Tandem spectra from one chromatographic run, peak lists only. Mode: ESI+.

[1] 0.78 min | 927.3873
Vs (above 70% of base peak) at m/z 513.1775 / 927.3752.
S (30-70%) at m/z 867.3533.
M (10-30%) at m/z 453.1577.
W (below 10%) at m/z 379.1020 / 437.1913 / 512.1235 / 513.1166 / 513.3478.

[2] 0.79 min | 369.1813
Vs (above 70% of base peak) at m/z 313.1207 / 369.1825.
M (10-30%) at m/z 257.0590.
W (below 10%) at m/z 83.0513 / 119.0835 / 175.0139 / 227.0439 / 283.1061 / 305.1770 / 352.2636.

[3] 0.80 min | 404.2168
Vs (above 70% of base peak) at m/z 387.1932.
S (30-70%) at m/z 331.1309.
M (10-30%) at m/z 175.0153 / 404.2185.
W (below 10%) at m/z 227.0458 / 231.0775 / 275.0699 / 385.9731 / 387.2645.

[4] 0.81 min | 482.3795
Vs (above 70% of base peak) at m/z 447.3457 / 465.3576.
S (30-70%) at m/z 411.3242 / 429.3343 / 465.1794.
M (10-30%) at m/z 383.3310 / 387.3216 / 401.3394 / 422.2276 / 433.1495.

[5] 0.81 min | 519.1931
Vs (above 70% of base peak) at m/z 437.1938.
M (10-30%) at m/z 459.1742 / 519.1939.
W (below 10%) at m/z 119.0842 / 120.0869 / 120.0946 / 303.1223 / 415.2130 / 416.2106 / 502.2826.

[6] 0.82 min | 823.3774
Vs (above 70% of base peak) at m/z 437.1931.
S (30-70%) at m/z 823.3747.
M (10-30%) at m/z 409.1741.
W (below 10%) at m/z 453.1673 / 454.1775 / 455.1692.

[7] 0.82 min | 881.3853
Vs (above 70% of base peak) at m/z 467.1811.
M (10-30%) at m/z 453.1679 / 881.3829.
W (below 10%) at m/z 437.1906 / 467.2660.

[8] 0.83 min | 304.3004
Vs (above 70% of base peak) at m/z 304.2989.
M (10-30%) at m/z 212.2381 / 219.1744.
W (below 10%) at m/z 58.0692 / 91.0556 / 203.1394 / 269.1724 / 269.2178 / 269.2504 / 287.1974.

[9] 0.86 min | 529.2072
Vs (above 70% of base peak) at m/z 529.2042.
M (10-30%) at m/z 473.1435.
W (below 10%) at m/z 59.0652 / 115.0857 / 394.1410 / 409.1726 / 416.2094 / 457.1846 / 467.1942 / 469.1758.

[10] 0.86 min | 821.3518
Vs (above 70% of base peak) at m/z 437.1895.
S (30-70%) at m/z 407.1815 / 453.1651.
W (below 10%) at m/z 407.1373 / 407.2625 / 479.2353.

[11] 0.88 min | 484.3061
Vs (above 70% of base peak) at m/z 484.3059.
M (10-30%) at m/z 88.1137 / 413.3384 / 431.3504 / 449.3606 / 467.3668.
W (below 10%) at m/z 389.3432 / 403.3503 / 403.3684 / 467.3954.

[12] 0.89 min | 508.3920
Vs (above 70% of base peak) at m/z 230.2470.
S (30-70%) at m/z 473.3613 / 491.3717.
M (10-30%) at m/z 223.1696 / 437.3402 / 455.3463.
W (below 10%) at m/z 393.0854 / 449.1487 / 490.3601 / 491.1857.

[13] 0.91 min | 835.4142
Vs (above 70% of base peak) at m/z 421.2065 / 437.1905.
W (below 10%) at m/z 287.1484 / 419.1764 / 420.1851 / 423.1555 / 435.8029 / 438.2013 / 453.1647 / 775.2775.

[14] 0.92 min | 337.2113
Vs (above 70% of base peak) at m/z 59.0629.
M (10-30%) at m/z 133.0667.
W (below 10%) at m/z 159.1208 / 187.1209 / 273.2345 / 277.1736 / 301.2152 / 305.2045 / 319.2176 / 319.2566.

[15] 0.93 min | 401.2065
Vs (above 70% of base peak) at m/z 401.2076.
S (30-70%) at m/z 59.0630.
W (below 10%) at m/z 88.1145 / 89.1173 / 119.0842 / 159.1207 / 234.1225 / 345.1364 / 383.2550 / 383.3297.

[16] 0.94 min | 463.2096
Vs (above 70% of base peak) at m/z 463.2122.
M (10-30%) at m/z 59.0635 / 381.1075.
W (below 10%) at m/z 301.1368 / 365.1236 / 421.1682 / 422.1747 / 422.1850 / 422.2204 / 445.3242.

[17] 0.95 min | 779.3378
Vs (above 70% of base peak) at m/z 365.1317 / 437.1888.
S (30-70%) at m/z 779.3314.
W (below 10%) at m/z 274.2734 / 275.2701 / 365.3407 / 381.0923 / 381.1194 / 437.1494 / 467.1715.

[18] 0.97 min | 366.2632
Vs (above 70% of base peak) at m/z 88.1136.
S (30-70%) at m/z 366.2634.
W (below 10%) at m/z 88.0764 / 199.1752 / 215.1131 / 243.0959 / 244.1035 / 279.0866 / 285.2384 / 331.2680.

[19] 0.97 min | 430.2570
Vs (above 70% of base peak) at m/z 430.2588.
S (30-70%) at m/z 88.1130.
M (10-30%) at m/z 133.0625 / 279.1259 / 413.1922 / 413.2255.
W (below 10%) at m/z 115.0753 / 251.1267 / 395.1928 / 395.3062.

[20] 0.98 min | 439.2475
Vs (above 70% of base peak) at m/z 119.0858 / 439.2478.
S (30-70%) at m/z 261.1051.
M (10-30%) at m/z 133.0660 / 261.1211 / 403.3201 / 421.3299.
W (below 10%) at m/z 129.0562 / 375.3221 / 385.3035.

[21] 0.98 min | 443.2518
Vs (above 70% of base peak) at m/z 443.2573.
M (10-30%) at m/z 59.0630 / 389.3391.
W (below 10%) at m/z 119.0870 / 147.1119 / 264.1279 / 398.2115 / 407.3558 / 425.3683 / 426.3242.

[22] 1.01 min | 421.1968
Vs (above 70% of base peak) at m/z 421.1920.
W (below 10%) at m/z 59.0598 / 287.1459 / 335.1338 / 338.9799 / 348.1050 / 361.0958 / 361.2007 / 403.3054 / 403.3416.

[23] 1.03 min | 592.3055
Vs (above 70% of base peak) at m/z 88.1150 / 495.3966 / 512.4097 / 532.2874.
S (30-70%) at m/z 274.2757 / 335.1254 / 336.1332 / 512.4401.
M (10-30%) at m/z 575.2137 / 575.3694.

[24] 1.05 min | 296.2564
Vs (above 70% of base peak) at m/z 149.0233.
M (10-30%) at m/z 205.0864 / 279.1578 / 296.2575.
W (below 10%) at m/z 57.0714 / 121.0291.

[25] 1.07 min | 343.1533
Vs (above 70% of base peak) at m/z 163.0751.
S (30-70%) at m/z 302.1435.
M (10-30%) at m/z 105.0338 / 343.1503.
W (below 10%) at m/z 280.1979 / 285.1718 / 301.1434 / 308.2633 / 325.2130 / 325.2803.

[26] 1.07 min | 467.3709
Vs (above 70% of base peak) at m/z 431.3456 / 449.3580 / 467.3667.
S (30-70%) at m/z 403.3660 / 413.3377.
M (10-30%) at m/z 319.2616 / 389.3358 / 403.3366 / 450.1507.
W (below 10%) at m/z 59.0630.

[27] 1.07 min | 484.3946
Vs (above 70% of base peak) at m/z 431.3532 / 467.3702.
S (30-70%) at m/z 403.3568 / 413.3408 / 449.3606.
M (10-30%) at m/z 88.1145 / 327.1989 / 389.3418.
W (below 10%) at m/z 317.2433 / 371.3186.

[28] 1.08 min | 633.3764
Vs (above 70% of base peak) at m/z 335.1230.
S (30-70%) at m/z 321.2358 / 616.1606.
M (10-30%) at m/z 321.1898 / 571.1963 / 633.3698.
W (below 10%) at m/z 335.2361 / 498.1378 / 571.1761 / 616.2083.

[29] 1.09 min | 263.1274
Vs (above 70% of base peak) at m/z 95.0510.
S (30-70%) at m/z 83.0530 / 143.0206 / 143.0540.
M (10-30%) at m/z 98.9774 / 133.0651 / 161.0268 / 175.1550 / 203.0430 / 203.0681.

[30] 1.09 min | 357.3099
Vs (above 70% of base peak) at m/z 59.0621 / 340.1743.
M (10-30%) at m/z 227.0439 / 228.0482 / 283.1134 / 284.1141 / 293.2107 / 321.2377 / 322.2367.
W (below 10%) at m/z 339.2189.

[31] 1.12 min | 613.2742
Vs (above 70% of base peak) at m/z 335.1255.
M (10-30%) at m/z 301.1422 / 596.1642 / 613.2755.
W (below 10%) at m/z 223.0568 / 274.2751 / 280.1156 / 335.2535 / 540.0919.

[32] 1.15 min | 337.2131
Vs (above 70% of base peak) at m/z 59.0626 / 337.2172.
W (below 10%) at m/z 129.0686 / 133.0654 / 159.1181 / 187.1083 / 256.9633 / 279.0840 / 279.1014 / 319.2668.

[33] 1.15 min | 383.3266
Vs (above 70% of base peak) at m/z 383.3302.
S (30-70%) at m/z 301.1382.
W (below 10%) at m/z 133.0641 / 133.1101 / 161.0925 / 231.1014 / 247.2394 / 249.1162 / 322.9904 / 365.3159.

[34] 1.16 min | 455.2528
Vs (above 70% of base peak) at m/z 455.2532.
S (30-70%) at m/z 59.0628.
W (below 10%) at m/z 119.0873 / 335.1464 / 372.9412 / 395.1138 / 397.2112 / 401.3432 / 419.3496 / 437.3493.

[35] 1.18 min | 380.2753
Vs (above 70% of base peak) at m/z 102.1271.
S (30-70%) at m/z 380.2735.
M (10-30%) at m/z 251.0507.
W (below 10%) at m/z 88.1129 / 149.0209 / 213.1721 / 279.0857 / 345.2973 / 363.2012 / 363.3066.

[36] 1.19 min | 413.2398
Vs (above 70% of base peak) at m/z 59.0630 / 413.2348.
S (30-70%) at m/z 133.0626 / 134.0654 / 360.2886 / 377.3066 / 378.3135 / 395.2981.
M (10-30%) at m/z 279.1175 / 279.1339.

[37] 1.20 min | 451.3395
Vs (above 70% of base peak) at m/z 415.3501 / 433.3617.
S (30-70%) at m/z 434.1549.
M (10-30%) at m/z 377.1071 / 391.3538 / 395.1045 / 397.3535 / 415.3077.
W (below 10%) at m/z 133.0676 / 173.0824.

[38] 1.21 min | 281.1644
Vs (above 70% of base peak) at m/z 150.0266 / 151.0278.
S (30-70%) at m/z 149.0227.
M (10-30%) at m/z 206.0912 / 207.0917 / 281.1628.
W (below 10%) at m/z 122.0291 / 123.0323 / 245.2321 / 263.2421.

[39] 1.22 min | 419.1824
Vs (above 70% of base peak) at m/z 419.1837.
W (below 10%) at m/z 59.0628 / 71.0873 / 119.0798 / 149.0222 / 149.0433 / 384.3401 / 401.3223 / 402.1992 / 402.2416.

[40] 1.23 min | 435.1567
Vs (above 70% of base peak) at m/z 435.1574.
W (below 10%) at m/z 119.0821 / 120.0873 / 353.2112 / 361.2339 / 418.1537 / 418.2340.

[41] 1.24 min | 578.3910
Vs (above 70% of base peak) at m/z 520.3369.
M (10-30%) at m/z 184.0728 / 578.3900.
W (below 10%) at m/z 104.1076 / 451.1641 / 502.3279.

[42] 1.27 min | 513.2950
Vs (above 70% of base peak) at m/z 513.2948.
M (10-30%) at m/z 59.0634 / 442.3893 / 454.2359 / 478.3932 / 496.3120 / 496.4044.
W (below 10%) at m/z 328.1967 / 460.3824 / 495.4059.

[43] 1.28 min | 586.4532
Vs (above 70% of base peak) at m/z 586.4462.
M (10-30%) at m/z 415.2536 / 569.4158.
W (below 10%) at m/z 89.0609 / 133.0831 / 177.1120 / 265.1679 / 415.2785 / 526.3486 / 527.2335.

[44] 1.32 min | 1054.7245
Vs (above 70% of base peak) at m/z 542.3201 / 1054.7249.
M (10-30%) at m/z 483.2529.
W (below 10%) at m/z 520.3322 / 543.3165 / 544.3207 / 558.2910 / 566.3298 / 582.3033 / 1039.6664.

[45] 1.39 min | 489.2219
Vs (above 70% of base peak) at m/z 489.2253.
M (10-30%) at m/z 59.0631 / 416.2151 / 472.2678.
W (below 10%) at m/z 119.0864 / 135.0805 / 281.1498 / 418.3875 / 471.3345 / 472.2884.

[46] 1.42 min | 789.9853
Vs (above 70% of base peak) at m/z 542.3220.
S (30-70%) at m/z 483.2464 / 518.3239.
M (10-30%) at m/z 459.2419 / 520.3218 / 520.3421 / 730.2883.
W (below 10%) at m/z 518.3002 / 519.3274 / 566.3240.

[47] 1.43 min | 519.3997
Vs (above 70% of base peak) at m/z 460.2502.
S (30-70%) at m/z 314.2753 / 502.2458.
M (10-30%) at m/z 146.9809 / 313.2743 / 459.2470.
W (below 10%) at m/z 184.0755 / 501.3893 / 501.4089 / 519.4070.

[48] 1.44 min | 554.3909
Vs (above 70% of base peak) at m/z 496.3390.
S (30-70%) at m/z 184.0728.
M (10-30%) at m/z 554.3927.
W (below 10%) at m/z 478.3284 / 519.4030 / 537.4192.

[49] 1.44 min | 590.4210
Vs (above 70% of base peak) at m/z 590.4258.
M (10-30%) at m/z 573.3975.
W (below 10%) at m/z 133.0854 / 177.1071 / 247.2069 / 291.2323 / 447.2541 / 487.2220 / 531.2510 / 555.4353.

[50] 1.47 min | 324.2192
Vs (above 70% of base peak) at m/z 324.2158.
S (30-70%) at m/z 279.1557.
M (10-30%) at m/z 149.0207 / 205.0873 / 289.1692.
W (below 10%) at m/z 251.1604 / 282.1849 / 283.1371 / 307.1631 / 307.2856.

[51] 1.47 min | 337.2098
Vs (above 70% of base peak) at m/z 59.0629.
S (30-70%) at m/z 337.2140.
W (below 10%) at m/z 58.8898 / 151.0912 / 279.0937 / 279.1129 / 291.1912 / 319.2640 / 320.2855.

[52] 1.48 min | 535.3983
Vs (above 70% of base peak) at m/z 476.2243.
M (10-30%) at m/z 104.1078 / 162.9556 / 339.2472.
W (below 10%) at m/z 475.1801 / 475.2112 / 475.2326 / 517.3964 / 518.3881 / 533.5895.

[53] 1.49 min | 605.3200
Vs (above 70% of base peak) at m/z 547.3572 / 605.3231.
M (10-30%) at m/z 184.0736 / 546.3635.
W (below 10%) at m/z 59.0638 / 317.1761 / 529.3372 / 545.2966 / 545.3240 / 546.3417.

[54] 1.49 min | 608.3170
Vs (above 70% of base peak) at m/z 608.3245.
M (10-30%) at m/z 549.2228 / 549.2468 / 555.4451 / 573.4445 / 591.4676.
W (below 10%) at m/z 205.0889 / 313.1512 / 515.3234 / 521.3387.

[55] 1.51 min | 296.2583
Vs (above 70% of base peak) at m/z 149.0238.
M (10-30%) at m/z 205.0858 / 279.1613.
W (below 10%) at m/z 121.0295 / 296.2590.

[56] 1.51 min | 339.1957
Vs (above 70% of base peak) at m/z 189.1261.
S (30-70%) at m/z 133.0632.
M (10-30%) at m/z 321.2687 / 339.1916.
W (below 10%) at m/z 158.9964 / 219.0099 / 256.9674 / 279.2217 / 279.2551 / 307.2347.

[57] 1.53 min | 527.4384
Vs (above 70% of base peak) at m/z 527.4368.
M (10-30%) at m/z 59.0642 / 184.0716 / 502.3288 / 510.3023.
W (below 10%) at m/z 104.1099 / 443.2594 / 459.2478 / 478.3371 / 518.3226.

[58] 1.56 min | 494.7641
Vs (above 70% of base peak) at m/z 478.3257.
S (30-70%) at m/z 184.0751 / 459.3754 / 477.3792.
M (10-30%) at m/z 458.3762 / 476.3704.
W (below 10%) at m/z 104.1036 / 431.3840.

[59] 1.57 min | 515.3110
Vs (above 70% of base peak) at m/z 515.3120.
M (10-30%) at m/z 478.3282.
W (below 10%) at m/z 104.1080 / 162.9459 / 313.2754 / 419.1823 / 431.1762 / 431.1972 / 478.2564 / 485.7796.

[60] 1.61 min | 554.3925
Vs (above 70% of base peak) at m/z 496.3389.
M (10-30%) at m/z 184.0728 / 554.3917.
W (below 10%) at m/z 104.1080 / 478.3263.

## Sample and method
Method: positive mode QTOF
Run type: pooled QC
Data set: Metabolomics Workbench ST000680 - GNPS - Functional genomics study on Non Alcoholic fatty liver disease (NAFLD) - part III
